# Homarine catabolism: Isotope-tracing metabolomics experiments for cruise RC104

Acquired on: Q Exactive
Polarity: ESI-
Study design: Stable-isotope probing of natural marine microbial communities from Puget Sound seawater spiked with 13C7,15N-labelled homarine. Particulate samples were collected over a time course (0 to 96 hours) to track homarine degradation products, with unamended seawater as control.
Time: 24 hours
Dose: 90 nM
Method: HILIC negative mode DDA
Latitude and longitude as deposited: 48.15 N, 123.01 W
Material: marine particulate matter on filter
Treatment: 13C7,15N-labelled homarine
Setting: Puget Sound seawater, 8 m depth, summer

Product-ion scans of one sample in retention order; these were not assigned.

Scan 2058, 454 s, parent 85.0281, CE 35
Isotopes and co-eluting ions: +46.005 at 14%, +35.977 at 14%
68.9550	25
85.0282	100

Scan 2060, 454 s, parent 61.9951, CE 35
61.9871	100
61.9951	22

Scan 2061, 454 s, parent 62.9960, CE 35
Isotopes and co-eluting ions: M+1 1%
62.9961	100

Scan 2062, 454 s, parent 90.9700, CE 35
50.0024	17
59.0125	3
59.9661	4
64.0181	4
74.9895	36
75.0522	2
75.9609	7
90.9701	100

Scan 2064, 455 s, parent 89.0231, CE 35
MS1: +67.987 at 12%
58.9056	3
59.0127	3
71.0127	4
75.0422	3
80.9903	3
89.0232	100

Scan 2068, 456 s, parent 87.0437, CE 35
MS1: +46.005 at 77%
61.9620	3
66.7808	3
67.2060	3
72.4562	3
79.0509	3
87.0439	100

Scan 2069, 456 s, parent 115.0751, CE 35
51.9506	4
59.0126	5
71.0126	12
71.0490	11
73.0395	5
74.9926	5
83.1038	4
115.0752	100

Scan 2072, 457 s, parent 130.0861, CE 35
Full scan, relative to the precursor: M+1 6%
65.0133	5
67.9125	1
89.0132	3
130.0863	100

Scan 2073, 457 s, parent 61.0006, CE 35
60.9919	100

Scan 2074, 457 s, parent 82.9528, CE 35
66.9580	5
82.9529	100

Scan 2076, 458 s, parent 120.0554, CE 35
59.0069	4
61.9871	12
64.0663	4
65.9971	7
79.0291	9
88.9569	5
103.9189	7
111.0346	5
120.0554	100

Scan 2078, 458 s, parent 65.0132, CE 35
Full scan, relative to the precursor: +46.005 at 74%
54.7163	1
65.0132	100

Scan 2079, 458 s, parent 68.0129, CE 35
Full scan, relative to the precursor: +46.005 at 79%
50.0024	33
51.0831	2
52.3568	2
60.6441	2
65.9973	3
68.0129	100

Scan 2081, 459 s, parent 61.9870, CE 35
61.9871	100
61.9951	23

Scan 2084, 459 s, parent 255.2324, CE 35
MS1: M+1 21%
150.0161	1
220.7648	1
255.2328	100

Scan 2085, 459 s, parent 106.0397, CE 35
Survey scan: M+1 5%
59.9953	9
64.0180	11
65.0133	13
85.0326	1
86.1112	1
106.0398	100

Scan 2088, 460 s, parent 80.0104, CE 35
51.6816	30
51.8037	31
53.4673	30
61.9694	100
63.9613	55
65.4093	32
66.5539	30
69.4181	27
73.5498	30

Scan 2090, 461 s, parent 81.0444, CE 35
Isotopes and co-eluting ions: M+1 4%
50.9128	1
64.0181	5
65.0133	16
69.9148	1
69.9465	1
72.9566	1
72.9727	1
81.0446	100

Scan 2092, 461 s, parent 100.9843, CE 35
56.9945	100
58.0285	20
60.9919	51
74.9925	42

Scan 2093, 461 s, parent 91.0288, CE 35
50.0024	18
59.0126	8
59.9661	10
64.0179	6
74.9564	3
74.9895	82
75.9610	8
91.0289	100

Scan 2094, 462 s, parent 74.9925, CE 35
59.9660	4
72.9918	1
74.9925	100

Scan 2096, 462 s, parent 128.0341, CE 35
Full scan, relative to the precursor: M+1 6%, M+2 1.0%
63.0527	1
69.8778	1
72.9071	1
72.9549	1
73.0018	1
82.0286	2
106.9691	1
128.0341	100

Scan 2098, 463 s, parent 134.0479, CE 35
58.0373	1
59.0108	1
65.0133	3
65.9974	2
75.9891	2
87.0388	2
92.0129	2
107.0238	3
107.0351	3
134.0480	100

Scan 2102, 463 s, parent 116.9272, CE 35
71.0489	1
73.0282	3
90.0085	2
99.9245	20
116.9273	100

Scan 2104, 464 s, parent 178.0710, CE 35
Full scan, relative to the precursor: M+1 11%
56.9947	14
60.9919	100
78.9176	17
78.9552	10
79.9561	16
80.9156	20
103.0382	11
135.0303	20
156.9201	13
163.8395	10

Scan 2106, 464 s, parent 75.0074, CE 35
59.9660	19
63.9557	4
69.0991	3
75.0075	100

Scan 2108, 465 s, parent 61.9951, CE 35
61.9871	100
61.9951	24

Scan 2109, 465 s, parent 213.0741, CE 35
63.9612	9
64.9690	19
65.9684	1
92.0493	3
93.0527	3
136.0427	2
137.0463	2
141.0005	3
142.0040	4
147.0998	7
148.1122	1
149.1154	12
156.0114	1
157.0152	2
213.0779	100

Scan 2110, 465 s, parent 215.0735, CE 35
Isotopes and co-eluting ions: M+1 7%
61.9871	1
65.9570	11
66.9648	21
92.0494	3
93.0526	4
138.0387	3
139.0420	2
142.9963	4
143.9997	5
144.0081	4
147.0999	7
148.9609	1
149.1154	12
158.0073	2
159.0107	2
215.0736	100

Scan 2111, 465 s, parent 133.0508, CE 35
64.9944	2
65.0133	7
74.9894	7
77.0912	2
79.0595	3
80.0609	3
91.0289	6
93.0001	29
106.0399	4
122.8791	3
133.0510	100

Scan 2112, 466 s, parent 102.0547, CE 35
58.9607	3
61.9872	28
73.0282	64
85.0280	4
102.0548	100

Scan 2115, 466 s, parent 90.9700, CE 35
50.0024	12
59.0126	2
59.9661	5
63.9217	2
64.0181	3
74.9896	38
75.9610	7
89.0234	2
90.9702	100

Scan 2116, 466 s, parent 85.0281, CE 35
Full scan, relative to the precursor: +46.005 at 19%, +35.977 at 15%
50.0496	7
68.9551	33
85.0283	100

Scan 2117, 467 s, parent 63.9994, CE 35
53.9016	3
60.9919	4
62.0167	3
63.9994	100

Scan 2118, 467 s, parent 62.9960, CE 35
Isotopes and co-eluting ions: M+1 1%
60.9919	1
62.9961	100

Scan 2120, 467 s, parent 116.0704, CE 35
59.9840	15
89.0133	22
98.0234	5
99.9245	30
101.0414	4
116.0705	100

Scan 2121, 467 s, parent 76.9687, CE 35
59.9660	3
59.9840	2
76.9687	100

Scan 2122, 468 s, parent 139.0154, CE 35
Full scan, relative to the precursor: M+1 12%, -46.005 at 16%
76.9785	46
78.9578	9
95.9266	4
106.9892	7
109.0048	100
139.0155	47

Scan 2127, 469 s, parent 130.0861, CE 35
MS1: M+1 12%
57.9317	2
63.0374	1
63.9453	1
65.0133	5
72.9620	2
75.8857	1
75.9095	1
87.0592	1
89.0131	4
119.8836	1
130.0862	100

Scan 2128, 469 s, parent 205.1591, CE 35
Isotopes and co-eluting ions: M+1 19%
56.9945	4
59.9840	1
61.9871	1
119.0490	2
123.9009	1
125.8983	1
161.0597	2
164.9703	2
166.0534	5
205.1591	100

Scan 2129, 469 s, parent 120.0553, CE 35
53.8980	5
58.9143	4
61.9871	9
65.0132	6
100.9080	5
105.9399	6
107.9433	5
120.0555	100

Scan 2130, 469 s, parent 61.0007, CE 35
60.9918	100

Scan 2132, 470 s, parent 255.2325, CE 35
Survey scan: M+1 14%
255.2327	100

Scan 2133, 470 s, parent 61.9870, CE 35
61.9871	100
61.9951	22

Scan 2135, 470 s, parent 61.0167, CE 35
60.9918	100

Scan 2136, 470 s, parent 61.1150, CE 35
60.9918	100

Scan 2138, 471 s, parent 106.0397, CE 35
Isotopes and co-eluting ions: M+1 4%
59.9953	14
64.0180	10
65.0132	15
72.9420	2
106.0398	100

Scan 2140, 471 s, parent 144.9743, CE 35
51.9975	15
56.9947	15
69.0236	12
94.0990	15
94.9797	57
118.0400	100
120.9590	19

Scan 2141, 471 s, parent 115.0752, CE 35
59.0127	5
70.1023	4
71.0126	16
71.0490	10
73.0395	12
115.0753	100

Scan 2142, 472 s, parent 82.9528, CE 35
66.9580	5
82.9529	100

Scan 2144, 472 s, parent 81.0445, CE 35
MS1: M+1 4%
64.0180	6
65.0133	20
81.0446	100
